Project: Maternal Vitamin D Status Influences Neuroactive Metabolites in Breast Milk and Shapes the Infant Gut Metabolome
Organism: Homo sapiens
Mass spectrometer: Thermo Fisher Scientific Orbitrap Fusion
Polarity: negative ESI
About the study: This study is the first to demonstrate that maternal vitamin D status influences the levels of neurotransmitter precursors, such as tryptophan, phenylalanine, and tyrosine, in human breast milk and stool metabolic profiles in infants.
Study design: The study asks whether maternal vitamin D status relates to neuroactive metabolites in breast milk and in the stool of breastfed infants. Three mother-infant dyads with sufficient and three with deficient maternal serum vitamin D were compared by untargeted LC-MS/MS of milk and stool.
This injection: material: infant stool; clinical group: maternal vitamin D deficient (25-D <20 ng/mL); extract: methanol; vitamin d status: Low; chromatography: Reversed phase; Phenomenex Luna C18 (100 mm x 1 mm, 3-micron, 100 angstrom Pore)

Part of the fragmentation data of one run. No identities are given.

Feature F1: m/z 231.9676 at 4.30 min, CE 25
{"mz": [202.0788, 202.1010, 202.0437, 100.9332, 202.0504, 202.1077],
 "y": [1000, 100, 69, 55, 52, 50]}

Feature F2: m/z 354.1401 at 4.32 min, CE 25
{"mz": [202.0788, 133.0504, 202.1013, 202.0497],
 "y": [1000, 147, 99, 91]}

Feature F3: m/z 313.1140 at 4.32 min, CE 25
{"mz": [202.0788, 202.0500, 202.1012, 133.0505],
 "y": [1000, 95, 84, 51]}

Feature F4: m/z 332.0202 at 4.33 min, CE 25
{"mz": [202.0788, 155.9519, 202.1011, 199.9784, 202.0499, 202.8874, 332.0204],
 "y": [1000, 113, 93, 74, 71, 48, 43]}

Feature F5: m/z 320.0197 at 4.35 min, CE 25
{"mz": [202.0788, 275.9940, 168.9893, 187.9778, 202.1011, 320.0205, 202.0505, 215.9727, 204.9805, 118.9923],
 "y": [1000, 245, 124, 121, 105, 75, 73, 70, 58, 46]}

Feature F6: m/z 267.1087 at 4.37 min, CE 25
{"mz": [202.0788, 202.1010, 133.0504, 202.1079],
 "y": [1000, 99, 79, 41]}

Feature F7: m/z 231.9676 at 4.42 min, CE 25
{"mz": [202.0788, 202.1012, 100.9332, 202.1073],
 "y": [1000, 108, 79, 43]}

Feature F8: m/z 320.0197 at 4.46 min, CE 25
{"mz": [202.0788, 275.9941, 168.9893, 202.1012, 202.0501, 187.9778, 215.9728, 118.9923, 204.9806, 320.0202],
 "y": [1000, 168, 121, 101, 87, 80, 70, 57, 51, 50]}

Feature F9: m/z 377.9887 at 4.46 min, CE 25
{"mz": [202.0788, 202.1012, 202.0499, 202.0440, 202.1073],
 "y": [1000, 106, 73, 54, 43]}

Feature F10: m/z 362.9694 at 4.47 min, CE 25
{"mz": [202.0788, 168.9893, 318.9800, 202.1011, 202.0500, 202.0439, 202.1074],
 "y": [1000, 136, 125, 116, 75, 61, 41]}

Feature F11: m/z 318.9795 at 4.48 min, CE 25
{"mz": [202.0788, 168.9893, 318.9801, 118.9922, 202.1012, 202.0436, 275.9934],
 "y": [1000, 326, 199, 116, 104, 57, 45]}

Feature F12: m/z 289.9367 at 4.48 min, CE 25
{"mz": [202.0788, 128.0351, 202.1012, 155.9514, 200.0566, 199.9415, 202.0504, 129.9720, 202.1075],
 "y": [1000, 178, 105, 98, 92, 78, 72, 71, 42]}

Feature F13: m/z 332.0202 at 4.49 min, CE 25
{"mz": [202.0788, 202.1012, 199.9784, 155.9518, 202.1078, 202.0433, 202.8880],
 "y": [1000, 107, 92, 84, 57, 47, 42]}

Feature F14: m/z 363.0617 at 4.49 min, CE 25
{"mz": [202.0788, 318.9799, 168.9892, 202.1012, 202.0436, 202.1077, 202.8876],
 "y": [1000, 123, 120, 92, 62, 56, 56]}

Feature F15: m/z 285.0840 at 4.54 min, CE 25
{"mz": [202.0788, 151.0260, 133.0504, 202.1012, 202.0501],
 "y": [1000, 162, 107, 101, 78]}

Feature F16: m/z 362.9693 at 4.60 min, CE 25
{"mz": [202.0788, 168.9893, 318.9799, 202.1010, 202.0504, 202.0441, 202.1074],
 "y": [1000, 135, 115, 99, 63, 42, 41]}

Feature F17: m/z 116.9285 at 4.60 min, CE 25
{"mz": [116.9282, 99.9255, 73.0290],
 "y": [1000, 543, 66]}

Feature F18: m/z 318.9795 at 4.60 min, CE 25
{"mz": [202.0788, 168.9893, 318.9799, 202.1012, 118.9923, 202.1079],
 "y": [1000, 303, 174, 115, 111, 44]}

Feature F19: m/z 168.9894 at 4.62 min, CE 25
{"mz": [168.9893, 155.1617, 98.8918, 102.8662],
 "y": [1000, 48, 45, 40]}

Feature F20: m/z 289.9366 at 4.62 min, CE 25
{"mz": [202.0788, 128.0351, 155.9514, 199.9415, 202.1013, 129.9720, 200.0566, 202.1073],
 "y": [1000, 152, 129, 119, 106, 93, 90, 41]}

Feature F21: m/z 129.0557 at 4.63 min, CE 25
{"mz": [129.0555, 115.0174, 72.9389],
 "y": [1000, 380, 357]}

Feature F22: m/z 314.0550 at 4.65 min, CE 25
{"mz": [202.0788, 202.1012, 150.0182, 314.0555, 198.9919, 202.1074],
 "y": [1000, 105, 61, 57, 44, 44]}

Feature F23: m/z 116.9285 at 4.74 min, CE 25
{"mz": [116.9282, 99.9255, 73.0291],
 "y": [1000, 508, 80]}

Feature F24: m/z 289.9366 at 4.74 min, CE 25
{"mz": [202.0788, 155.9514, 199.9416, 128.0351, 129.9720, 202.1012, 200.0566, 202.0502, 202.1074],
 "y": [1000, 125, 118, 113, 110, 95, 80, 70, 41]}

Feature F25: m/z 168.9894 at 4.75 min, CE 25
{"mz": [168.9893, 165.8184, 128.9447, 52.9177],
 "y": [1000, 52, 50, 48]}

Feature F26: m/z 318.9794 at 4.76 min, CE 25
{"mz": [202.0788, 168.9893, 318.9797, 118.9923, 202.1008, 202.1080],
 "y": [1000, 371, 263, 130, 95, 49]}

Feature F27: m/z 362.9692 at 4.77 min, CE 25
{"mz": [202.0788, 168.9893, 202.1012, 318.9800, 202.0501, 202.8874],
 "y": [1000, 127, 114, 96, 79, 41]}

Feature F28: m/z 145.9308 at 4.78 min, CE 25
{"mz": [83.0498, 101.0606, 101.0241, 99.9255, 102.0560, 87.9048],
 "y": [1000, 878, 691, 658, 570, 544]}

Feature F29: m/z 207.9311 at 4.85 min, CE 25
{"mz": [202.0788, 202.1013, 145.9305],
 "y": [1000, 113, 41]}

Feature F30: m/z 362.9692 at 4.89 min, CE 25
{"mz": [202.0788, 168.9893, 202.1012, 318.9799, 202.0499],
 "y": [1000, 108, 101, 85, 78]}

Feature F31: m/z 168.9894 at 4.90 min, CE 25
{"mz": [168.9893, 150.9358, 67.2483, 151.5181, 72.6658, 54.3287, 130.6346, 146.7057, 96.1461, 91.3596, 82.4568, 112.7356, 79.2871, 53.3851, 76.5371],
 "y": [1000, 62, 57, 56, 56, 55, 54, 53, 52, 51, 51, 49, 46, 44, 44]}

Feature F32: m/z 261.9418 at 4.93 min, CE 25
{"mz": [202.0788, 172.9542, 216.9442, 202.1011, 189.9569, 117.9356, 202.0504, 202.1075],
 "y": [1000, 167, 144, 114, 84, 74, 68, 42]}

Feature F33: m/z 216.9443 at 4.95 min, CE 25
{"mz": [202.0788, 172.9542, 128.9642, 116.9282, 202.1011, 202.0499, 202.0446, 100.9333],
 "y": [1000, 151, 146, 122, 106, 81, 43, 41]}

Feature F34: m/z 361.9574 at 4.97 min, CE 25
{"mz": [202.0788, 202.1011, 318.9801, 168.9894, 202.0504, 227.9730, 199.9416, 129.9721, 202.1077],
 "y": [1000, 106, 89, 88, 61, 53, 52, 50, 43]}

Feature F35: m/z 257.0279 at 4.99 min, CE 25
{"mz": [202.0788, 117.0191, 202.1011, 202.1078],
 "y": [1000, 180, 94, 51]}

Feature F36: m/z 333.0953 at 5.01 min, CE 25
{"mz": [202.0788, 197.0220, 202.1011, 333.0958, 202.0436, 202.1078],
 "y": [1000, 100, 98, 87, 62, 55]}

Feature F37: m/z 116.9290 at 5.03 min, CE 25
{"mz": [73.0291, 99.0084, 116.9282],
 "y": [1000, 91, 72]}

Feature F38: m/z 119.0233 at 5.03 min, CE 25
{"mz": [74.0324, 73.0291, 75.0333, 119.0233, 100.9256, 100.0117, 101.9239],
 "y": [1000, 505, 185, 145, 127, 111, 47]}

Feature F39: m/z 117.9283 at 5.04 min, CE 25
{"mz": [73.0291, 99.0084, 74.0324],
 "y": [1000, 88, 57]}

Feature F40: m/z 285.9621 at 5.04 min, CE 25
{"mz": [202.0788, 202.1012, 202.0501, 169.9510, 285.9621, 202.1074],
 "y": [1000, 103, 70, 56, 44, 41]}

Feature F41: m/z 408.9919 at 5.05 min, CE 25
{"mz": [202.0788, 202.1012, 290.9660, 202.1074],
 "y": [1000, 107, 46, 44]}

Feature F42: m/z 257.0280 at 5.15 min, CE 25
{"mz": [202.0788, 117.0190, 202.1013, 202.1074],
 "y": [1000, 246, 109, 47]}

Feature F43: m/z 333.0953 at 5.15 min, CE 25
{"mz": [202.0788, 197.0221, 333.0959, 202.1012, 202.0500],
 "y": [1000, 145, 128, 104, 90]}

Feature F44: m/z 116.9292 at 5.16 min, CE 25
{"mz": [73.0291, 99.0084, 116.9282],
 "y": [1000, 86, 56]}

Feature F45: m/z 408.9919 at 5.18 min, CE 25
{"mz": [202.0788, 202.1011, 202.0501, 290.9658, 202.8869],
 "y": [1000, 106, 96, 46, 45]}

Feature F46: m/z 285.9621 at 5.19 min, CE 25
{"mz": [202.0788, 202.1010, 285.9625, 169.9511, 202.1079, 202.0433],
 "y": [1000, 89, 55, 45, 43, 42]}

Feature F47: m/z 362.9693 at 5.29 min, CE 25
{"mz": [202.0788, 202.1012, 202.0499, 318.9799, 168.9893],
 "y": [1000, 106, 89, 73, 67]}

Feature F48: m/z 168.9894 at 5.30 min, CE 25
{"mz": [168.9893, 100.0580, 109.1352, 115.1373, 106.0083, 123.1449, 51.0213],
 "y": [1000, 56, 46, 44, 42, 41, 41]}

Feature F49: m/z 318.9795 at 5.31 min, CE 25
{"mz": [202.0788, 168.9893, 318.9796, 118.9923, 202.1010, 202.1075],
 "y": [1000, 336, 218, 121, 117, 49]}

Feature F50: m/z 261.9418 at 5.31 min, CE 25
{"mz": [202.0788, 172.9541, 216.9441, 202.1013, 202.0498, 189.9571, 117.9356],
 "y": [1000, 112, 103, 98, 86, 57, 40]}

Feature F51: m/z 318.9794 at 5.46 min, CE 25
{"mz": [202.0788, 168.9893, 318.9797, 118.9923, 202.1007, 202.1137, 202.1079],
 "y": [1000, 321, 255, 121, 107, 42, 40]}
